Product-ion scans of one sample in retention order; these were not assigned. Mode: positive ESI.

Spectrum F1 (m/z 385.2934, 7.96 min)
385.2927 [999] | 324.3246 [214] | 297.2814 [56] | 325.3269 [50]

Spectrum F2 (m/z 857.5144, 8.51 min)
283.0197 [999] | 184.0740 [348] | 857.5120 [220] | 575.5016 [125] |
601.5258 [92] | 577.5175 [81] | 502.3237 [68] | 576.5089 [66] |
263.2392 [59] | 597.4892 [59]

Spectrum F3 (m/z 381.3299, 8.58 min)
381.3304 [999] | 129.0484 [339] | 111.0360 [136] | 145.0419 [117] |
127.0339 [117] | 363.3152 [102] | 146.0444 [54] | 347.2835 [52]

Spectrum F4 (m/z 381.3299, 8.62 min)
381.3297 [999] | 129.0473 [183] | 363.3197 [180] | 111.0379 [157] |
145.0419 [145] | 112.0385 [83] | 127.0326 [65] | 365.3072 [59] |
347.2866 [57] | 364.3188 [39]

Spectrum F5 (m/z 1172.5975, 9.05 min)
621.1038 [999] | 459.0514 [598] | 1172.5963 [384] | 622.1087 [221] |
781.5561 [90] | 780.5748 [76] | 460.0566 [76] | 623.1086 [72] |
184.0755 [64] | 808.5812 [53]

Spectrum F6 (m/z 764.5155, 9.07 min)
457.2343 [999] | 184.0740 [958] | 458.2372 [204] | 337.2731 [182] |
185.0765 [153] | 762.5036 [149] | 426.2373 [143] | 120.9658 [97] |
459.2475 [85] | 186.0781 [78]

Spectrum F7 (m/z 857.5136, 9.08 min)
283.0185 [999] | 184.0729 [574] | 857.5176 [217] | 575.5042 [154] |
601.5179 [110] | 599.5059 [70] | 600.5067 [66] | 791.4918 [64] |
284.0233 [62] | 603.5392 [55]

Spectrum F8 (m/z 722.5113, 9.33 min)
621.4874 [999] | 306.2796 [657] | 599.5034 [493] | 600.5049 [385] |
622.4847 [355] | 307.2834 [330] | 719.4609 [325] | 720.4703 [284] |
120.9660 [243] | 578.5231 [214]

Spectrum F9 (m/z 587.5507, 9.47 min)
587.5493 [999] | 558.0156 [43] | 237.1040 [18] | 184.0732 [17] |
327.1495 [15] | 585.3244 [15] | 109.1038 [13] | 145.0969 [13] |
489.3610 [13]

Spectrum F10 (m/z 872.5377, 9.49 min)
804.5499 [999] | 805.5611 [564] | 146.9812 [394] | 745.4788 [377] |
621.4863 [369] | 806.5584 [242] | 746.4742 [228] | 184.0745 [183] |
808.5834 [165] | 622.4941 [160]

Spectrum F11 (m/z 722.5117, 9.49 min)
306.2798 [999] | 621.4869 [650] | 599.5071 [399] | 622.4895 [388] |
719.4603 [287] | 720.4669 [254] | 307.2867 [168] | 600.5081 [165] |
578.5182 [155] | 120.9662 [130]

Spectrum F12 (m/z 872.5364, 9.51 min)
804.5522 [999] | 805.5513 [643] | 621.4887 [409] | 146.9827 [404] |
745.4764 [400] | 184.0723 [256] | 806.5627 [181] | 622.4844 [169] |
746.4821 [169] | 747.4902 [95]

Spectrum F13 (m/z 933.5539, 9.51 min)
933.5533 [999] | 804.5521 [122] | 655.3397 [56] | 313.2779 [42] |
745.4808 [39] | 784.4912 [31] | 681.3459 [29] | 457.2361 [29] |
589.4844 [29] | 805.5494 [27]

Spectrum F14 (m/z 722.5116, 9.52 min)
306.2789 [999] | 621.4830 [560] | 599.5022 [345] | 307.2832 [271] |
622.4880 [267] | 719.4540 [224] | 120.9673 [180] | 600.5059 [167] |
184.0731 [131] | 720.4659 [130]

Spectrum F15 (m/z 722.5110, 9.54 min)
306.2796 [999] | 621.4847 [500] | 599.5052 [331] | 307.2839 [270] |
719.4597 [261] | 622.4875 [249] | 600.5090 [246] | 120.9670 [179] |
184.0734 [159] | 720.4705 [146]

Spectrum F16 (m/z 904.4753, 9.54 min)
305.9801 [999] | 904.4782 [413] | 306.9858 [138] | 286.9912 [89] |
804.5453 [82] | 805.5411 [64] | 104.1076 [60] | 587.5536 [51] |
601.5166 [50] | 303.9846 [46]

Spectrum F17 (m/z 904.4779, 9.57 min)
305.9807 [999] | 904.4730 [360] | 306.9817 [183] | 784.4811 [95] |
785.5002 [83] | 146.9773 [72] | 303.9832 [71] | 587.5508 [60] |
805.5587 [47] | 104.1074 [46]

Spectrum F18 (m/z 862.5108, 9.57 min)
804.5483 [999] | 805.5513 [543] | 745.4795 [417] | 603.5322 [403] |
146.9810 [385] | 283.0204 [376] | 599.5069 [280] | 746.4814 [278] |
806.5635 [268] | 621.4863 [247]

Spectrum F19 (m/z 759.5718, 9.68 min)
184.0735 [999] | 457.2329 [387] | 756.5521 [168] | 458.2357 [78] |
185.0766 [49] | 337.2741 [48] | 757.5551 [46] | 755.5462 [39] |
426.2363 [31]

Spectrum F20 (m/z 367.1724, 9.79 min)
129.0546 [999] | 111.0438 [655] | 365.1923 [608] | 365.1502 [500] |
101.0596 [452] | 365.1203 [429] | 367.1735 [391]

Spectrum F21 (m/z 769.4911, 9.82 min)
769.4885 [999] | 337.2740 [618] | 195.0024 [521] | 184.0730 [316] |
491.2649 [194] | 457.2321 [188] | 433.2357 [130] | 339.2875 [125] |
306.2790 [120] | 192.0033 [108]

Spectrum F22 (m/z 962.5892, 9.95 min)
962.5878 [999] | 683.3605 [91] | 681.3461 [86] | 682.3474 [30] |
684.3643 [26] | 799.5313 [20]

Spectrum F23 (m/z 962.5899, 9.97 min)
962.5908 [999] | 683.3608 [91] | 681.3427 [77] | 682.3523 [45] |
684.3625 [32] | 784.4922 [16] | 785.4880 [11] | 521.3055 [10] |
799.5306 [10]

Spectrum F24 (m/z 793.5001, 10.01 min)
457.2332 [999] | 793.4962 [443] | 736.5336 [415] | 184.0726 [379] |
458.2359 [290] | 337.2752 [197] | 439.2235 [161] | 737.5328 [126] |
195.0055 [108] | 185.0771 [87]

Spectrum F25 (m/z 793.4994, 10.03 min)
457.2336 [999] | 793.5010 [435] | 184.0743 [369] | 458.2368 [250] |
337.2762 [196] | 439.2234 [171] | 473.1612 [104] | 736.5450 [87] |
185.0752 [71] | 791.4799 [61]

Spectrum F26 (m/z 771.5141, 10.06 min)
337.2745 [999] | 195.0027 [385] | 184.0730 [380] | 338.2784 [219] |
769.4993 [146] | 433.2340 [108] | 457.2279 [67] | 434.2337 [58] |
339.2886 [57] | 577.5206 [47]

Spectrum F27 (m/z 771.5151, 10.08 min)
337.2740 [999] | 195.0036 [524] | 184.0735 [416] | 338.2758 [335] |
433.2297 [126] | 769.5046 [123] | 457.2351 [114] | 577.5222 [84] |
578.5276 [77] | 601.5221 [60]

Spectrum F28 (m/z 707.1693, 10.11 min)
707.1680 [999] | 357.0700 [64] | 355.0693 [53] | 223.0654 [40] |
184.0756 [32] | 301.0527 [27] | 356.0711 [27] | 225.0635 [24] |
361.0293 [24] | 225.0463 [22]

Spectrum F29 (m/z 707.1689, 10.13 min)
707.1699 [999] | 357.0631 [62] | 343.0121 [56] | 361.0233 [52] |
184.0740 [44] | 355.0725 [44] | 287.0043 [41] | 705.5043 [41] |
285.0072 [33] | 613.4727 [32]

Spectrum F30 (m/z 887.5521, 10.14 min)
887.5491 [999] | 463.2657 [185] | 465.2805 [172] | 283.0194 [159] |
447.2693 [133] | 445.2608 [126] | 885.4141 [72] | 884.4145 [70] |
621.4836 [66] | 866.4021 [63]

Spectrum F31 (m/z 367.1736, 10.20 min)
123.0419 [999] | 237.1121 [812] | 365.2018 [681] | 197.0769 [490] |
181.0825 [484] | 184.8861 [409] | 365.1590 [383]

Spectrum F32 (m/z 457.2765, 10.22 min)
457.2804 [999] | 455.2729 [97] | 123.0407 [87] | 253.1065 [79] |
209.0781 [58] | 235.1303 [55]

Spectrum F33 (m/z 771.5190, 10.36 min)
337.2744 [999] | 184.0729 [646] | 195.0035 [579] | 338.2771 [229] |
769.4899 [159] | 457.2298 [111] | 592.4903 [78] | 599.4966 [67] |
735.4869 [56] | 433.2349 [51]

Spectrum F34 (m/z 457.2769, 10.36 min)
457.2763 [999] | 455.3381 [89] | 281.1351 [57] | 295.1520 [57] |
455.2214 [52] | 164.0836 [48] | 197.0800 [44] | 121.0616 [44]

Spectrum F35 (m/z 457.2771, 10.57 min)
457.2775 [999] | 179.1053 [73] | 137.0578 [69] | 123.0440 [68] |
209.0794 [66] | 455.2171 [63] | 311.1426 [59] | 183.0639 [57] |
181.0855 [56] | 455.3263 [55]

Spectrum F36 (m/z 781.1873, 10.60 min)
184.0736 [999] | 781.1875 [527] | 355.0690 [64] | 356.0711 [50] |
357.0707 [38]

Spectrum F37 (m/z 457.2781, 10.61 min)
457.2788 [999] | 123.0414 [101] | 181.0852 [99] | 188.0382 [74] |
195.0997 [70] | 237.1118 [70] | 179.0692 [51] | 197.0771 [49] |
270.3150 [49] | 223.0929 [44]

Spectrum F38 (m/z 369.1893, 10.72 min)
209.0758 [999] | 177.0904 [732] | 237.1097 [726] | 367.1726 [696] |
223.0936 [690] | 255.1247 [648] | 221.1154 [642] | 179.0668 [593] |
253.1055 [569] | 123.0411 [545]

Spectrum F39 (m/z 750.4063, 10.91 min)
709.3796 [999] | 711.3821 [561] | 710.3837 [378] | 712.3817 [185] |
713.3832 [43]

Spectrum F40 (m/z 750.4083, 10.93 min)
709.3806 [999] | 711.3808 [565] | 710.3840 [409] | 712.3827 [175] |
713.3794 [43] | 577.5200 [34]

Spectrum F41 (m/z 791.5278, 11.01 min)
791.5268 [999] | 511.2881 [81] | 535.2889 [78] | 184.0743 [57] |
615.4980 [49] | 457.2375 [33] | 123.0410 [30] | 512.2885 [29] |
536.2910 [29] | 733.5175 [18]

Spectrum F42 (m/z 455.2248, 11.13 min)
187.0371 [999] | 453.3337 [195] | 181.0812 [173] | 123.0432 [160] |
267.1206 [151] | 453.2337 [144] | 80.9476 [129] | 223.0961 [122] |
193.0875 [120] | 165.0882 [118]

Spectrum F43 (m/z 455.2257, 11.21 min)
187.0396 [999] | 209.0799 [590] | 193.0830 [518] | 237.1100 [475] |
197.0805 [424] | 223.0952 [421] | 453.2119 [406] | 123.0430 [390] |
453.3229 [390] | 183.0645 [369]

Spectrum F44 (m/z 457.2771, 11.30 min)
457.2780 [999] | 123.0401 [52] | 235.1312 [47] | 181.0839 [45] |
209.0793 [43] | 455.2596 [37] | 267.1202 [36] | 211.0953 [32] |
251.1289 [31] | 239.0851 [30]

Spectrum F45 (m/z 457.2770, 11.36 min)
457.2774 [999] | 209.0781 [52] | 179.0690 [39] | 183.0644 [33] |
223.0943 [31] | 253.1417 [25] | 455.1904 [25] | 295.1555 [24] |
181.0820 [23] | 173.0775 [22]

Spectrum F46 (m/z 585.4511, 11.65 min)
585.4485 [999] | 123.0410 [69] | 529.3882 [65] | 209.0781 [61] |
237.1127 [60] | 221.1149 [54] | 558.0115 [50] | 197.0828 [50] |
582.3714 [50] | 137.0577 [45]

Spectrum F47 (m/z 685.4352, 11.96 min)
685.4349 [999]

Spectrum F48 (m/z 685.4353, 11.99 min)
685.4354 [999]

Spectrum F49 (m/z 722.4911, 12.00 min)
685.4359 [999] | 686.4393 [293] | 551.3287 [283] | 495.2670 [257] |
607.3906 [220] | 663.4538 [158] | 608.3939 [98] | 552.3340 [81] |
664.4579 [78] | 496.2735 [75]

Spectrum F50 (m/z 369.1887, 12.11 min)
369.1852 [999] | 367.1695 [911] | 123.0413 [740] | 197.0806 [710] |
121.0618 [681] | 183.0640 [592] | 179.1014 [553] | 309.1644 [524] |
195.0994 [436] | 181.0848 [406]

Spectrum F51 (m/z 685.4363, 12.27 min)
685.4380 [999] | 615.4959 [704] | 616.4988 [241] | 683.4373 [98] |
359.2562 [53] | 617.4948 [47] | 367.2048 [43] | 337.2750 [42] |
369.1928 [40] | 683.3381 [36]

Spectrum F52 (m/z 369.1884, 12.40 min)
237.1090 [999] | 123.0424 [802] | 367.1738 [557] | 177.0881 [547] |
124.0447 [428] | 223.0936 [418] | 179.1042 [360] | 179.0677 [313] |
181.0829 [306] | 121.0626 [296]

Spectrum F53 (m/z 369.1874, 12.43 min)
237.1104 [999] | 123.0416 [876] | 179.0675 [823] | 181.0834 [720] |
309.1660 [614] | 255.1187 [528] | 221.1133 [458] | 223.0959 [385] |
367.1666 [385] | 179.1051 [372]

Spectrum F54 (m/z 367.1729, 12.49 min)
307.1536 [999] | 181.0848 [994] | 223.0953 [800] | 295.1544 [781] |
367.1675 [772] | 309.1646 [644] | 365.1869 [563] | 137.0967 [554] |
237.1064 [544] | 293.1385 [544]

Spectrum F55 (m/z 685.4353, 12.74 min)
685.4382 [999] | 683.3718 [94] | 683.6221 [94] | 255.1201 [81] |
683.4214 [81] | 269.1345 [55] | 138.0627 [51] | 251.1269 [51] |
325.1625 [51] | 295.1487 [51]

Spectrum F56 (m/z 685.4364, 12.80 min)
685.4335 [999] | 123.0440 [117] | 683.4409 [88] | 179.0662 [84] |
617.5202 [74] | 329.1553 [66] | 237.1106 [61] | 367.1713 [58] |
383.2047 [55] | 683.6238 [54]

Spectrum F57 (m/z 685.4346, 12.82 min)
685.4395 [999] | 683.4412 [149] | 181.0872 [102] | 329.1553 [93] |
683.6363 [88] | 237.1100 [80] | 683.3189 [69] | 221.1086 [68] |
255.1176 [68] | 209.0807 [67]

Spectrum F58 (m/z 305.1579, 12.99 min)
305.1565 [999] | 303.1421 [209] | 167.9942 [68]

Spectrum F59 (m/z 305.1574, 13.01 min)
305.1559 [999] | 303.1417 [141] | 167.9950 [65] | 212.2379 [44] |
91.0533 [39]

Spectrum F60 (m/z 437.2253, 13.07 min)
435.2233 [999] | 435.1803 [962] | 123.0407 [866] | 253.1437 [518] |
363.1712 [500] | 223.0935 [488] | 237.1108 [463] | 319.1494 [377] |
305.1309 [366] | 305.1646 [359]

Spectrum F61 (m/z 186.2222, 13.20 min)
116.9721 [999] | 126.9677 [474] | 118.9674 [453] | 128.9628 [237] |
98.9619 [232] | 114.9568 [159] | 117.9771 [128] | 100.9565 [113] |
148.9624 [111] | 115.9633 [109]

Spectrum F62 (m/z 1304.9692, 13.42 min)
701.9627 [999] | 703.9566 [483] | 683.9540 [202] | 1304.9742 [178] |
711.9569 [167] | 702.9654 [114] | 713.9505 [93] | 704.9628 [68] |
685.9470 [57] | 622.0254 [46]

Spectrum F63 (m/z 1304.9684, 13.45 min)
701.9612 [999] | 703.9595 [451] | 711.9611 [269] | 683.9559 [236] |
1304.9824 [227] | 702.9635 [138] | 704.9682 [99] | 685.9508 [87] |
713.9542 [85] | 684.9565 [44]

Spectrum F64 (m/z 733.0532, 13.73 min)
644.0106 [999] | 622.0306 [661] | 149.0127 [193] | 131.0013 [185] |
623.0264 [132] | 645.0256 [117] | 377.0214 [77] | 602.0361 [48] |
115.0355 [42] | 603.0145 [40]

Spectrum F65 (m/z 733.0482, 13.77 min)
644.0114 [999] | 622.0317 [635] | 131.0026 [245] | 377.0153 [184] |
115.0358 [164] | 149.0125 [119] | 623.0287 [79] | 602.0189 [77] |
645.0083 [70]

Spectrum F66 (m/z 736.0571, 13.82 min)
644.0118 [999] | 622.0283 [530] | 131.0022 [209] | 115.0364 [160] |
645.0200 [156] | 377.0193 [123] | 623.0353 [121] | 602.0226 [74] |
646.0134 [40] | 540.0074 [37]

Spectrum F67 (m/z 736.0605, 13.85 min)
644.0100 [999] | 622.0284 [474] | 645.0078 [155] | 377.0162 [112] |
149.0129 [109] | 131.0007 [103] | 623.0265 [52] | 115.0391 [48] |
624.0385 [42] | 167.0236 [41]

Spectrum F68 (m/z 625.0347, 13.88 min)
622.0287 [999] | 623.0318 [180] | 540.0056 [116] | 477.9893 [42] |
558.0169 [38]

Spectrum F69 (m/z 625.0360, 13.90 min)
622.0289 [999] | 623.0320 [177] | 540.0059 [111] | 477.9904 [42] |
558.0168 [37]

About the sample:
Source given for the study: food metagenome
Acquired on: maXis
Preparation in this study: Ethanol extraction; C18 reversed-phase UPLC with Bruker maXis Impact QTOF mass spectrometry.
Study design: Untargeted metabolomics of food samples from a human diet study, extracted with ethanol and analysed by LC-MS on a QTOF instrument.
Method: C18 RP-UPLC, Bruker maXis Impact QTOF
Extract: ethanol
Material: food
Dataset: ONR - Human Diet - QTOF
Tags: food
